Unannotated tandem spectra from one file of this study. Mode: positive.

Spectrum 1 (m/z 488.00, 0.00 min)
| m/z | Relative |
| --- | --- |
| 146.9892 | 42 |
| 217.0233 | 128 |
| 226.0516 | 41 |
| 227.0051 | 50 |
| 244.0468 | 999 |
| 245.0198 | 240 |
| 341.1034 | 405 |
| 342.1015 | 94 |
| 470.0851 | 49 |

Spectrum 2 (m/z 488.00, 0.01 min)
| m/z | Relative |
| --- | --- |
| 146.9881 | 42 |
| 217.0221 | 128 |
| 226.0498 | 41 |
| 227.0039 | 51 |
| 244.0443 | 999 |
| 245.0158 | 243 |
| 341.1013 | 405 |
| 342.0993 | 94 |
| 470.0804 | 49 |

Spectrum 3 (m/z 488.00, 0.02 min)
| m/z | Relative |
| --- | --- |
| 146.9889 | 42 |
| 217.0219 | 128 |
| 226.0499 | 41 |
| 227.0045 | 51 |
| 244.0449 | 999 |
| 245.0164 | 243 |
| 341.1016 | 405 |
| 342.0992 | 93 |
| 470.0818 | 49 |

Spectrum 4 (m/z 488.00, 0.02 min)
| m/z | Relative |
| --- | --- |
| 146.9887 | 42 |
| 217.0218 | 128 |
| 226.0500 | 41 |
| 227.0044 | 51 |
| 244.0449 | 999 |
| 245.0161 | 243 |
| 341.1016 | 405 |
| 342.0987 | 94 |
| 470.0854 | 49 |

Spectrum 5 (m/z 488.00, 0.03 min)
| m/z | Relative |
| --- | --- |
| 146.9885 | 42 |
| 217.0228 | 128 |
| 226.0505 | 41 |
| 227.0043 | 51 |
| 244.0452 | 999 |
| 245.0164 | 244 |
| 341.1023 | 405 |
| 342.0959 | 93 |
| 470.0867 | 50 |

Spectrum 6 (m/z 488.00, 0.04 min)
| m/z | Relative |
| --- | --- |
| 146.9890 | 42 |
| 217.0276 | 128 |
| 226.0517 | 41 |
| 227.0070 | 51 |
| 244.0471 | 999 |
| 245.0190 | 244 |
| 341.1052 | 404 |
| 342.0993 | 94 |
| 470.0899 | 50 |

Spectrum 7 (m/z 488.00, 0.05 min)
| m/z | Relative |
| --- | --- |
| 146.9883 | 42 |
| 217.0259 | 128 |
| 226.0504 | 41 |
| 227.0045 | 51 |
| 244.0447 | 999 |
| 245.0166 | 243 |
| 341.1030 | 404 |
| 342.0972 | 94 |
| 470.0881 | 49 |

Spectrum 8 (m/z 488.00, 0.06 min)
| m/z | Relative |
| --- | --- |
| 146.9882 | 42 |
| 217.0259 | 128 |
| 226.0503 | 41 |
| 227.0043 | 51 |
| 244.0448 | 999 |
| 245.0166 | 243 |
| 341.1031 | 404 |
| 342.0971 | 94 |
| 470.0881 | 49 |

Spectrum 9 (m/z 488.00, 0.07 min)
| m/z | Relative |
| --- | --- |
| 146.9881 | 42 |
| 217.0258 | 128 |
| 226.0503 | 42 |
| 227.0043 | 51 |
| 244.0448 | 999 |
| 245.0166 | 243 |
| 341.1030 | 404 |
| 342.0971 | 94 |
| 470.0880 | 49 |

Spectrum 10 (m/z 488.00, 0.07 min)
| m/z | Relative |
| --- | --- |
| 146.9897 | 42 |
| 217.0263 | 128 |
| 226.0525 | 42 |
| 227.0046 | 51 |
| 244.0455 | 999 |
| 245.0172 | 243 |
| 341.1030 | 403 |
| 342.1011 | 94 |
| 470.0882 | 50 |

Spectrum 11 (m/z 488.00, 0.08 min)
| m/z | Relative |
| --- | --- |
| 146.9889 | 42 |
| 217.0275 | 128 |
| 226.0522 | 42 |
| 227.0037 | 51 |
| 244.0447 | 999 |
| 245.0149 | 242 |
| 341.1025 | 403 |
| 342.0999 | 95 |
| 470.0836 | 50 |

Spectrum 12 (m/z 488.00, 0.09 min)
| m/z | Relative |
| --- | --- |
| 146.9910 | 43 |
| 217.0285 | 128 |
| 226.0545 | 42 |
| 227.0057 | 51 |
| 244.0456 | 999 |
| 245.0158 | 243 |
| 341.1053 | 405 |
| 342.1025 | 95 |
| 470.0896 | 50 |

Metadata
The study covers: Serratia, Stenotrophomonas, Pantoea, Xenorhabdus
Acquired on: LTQ Velos
Sample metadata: material: bacterial culture extract
Project: desferrioxamine of bacteria from insects feed in cycads
Keywords: bacteria endosimbiont, insect, cycad, siderophore, desferrioxamine
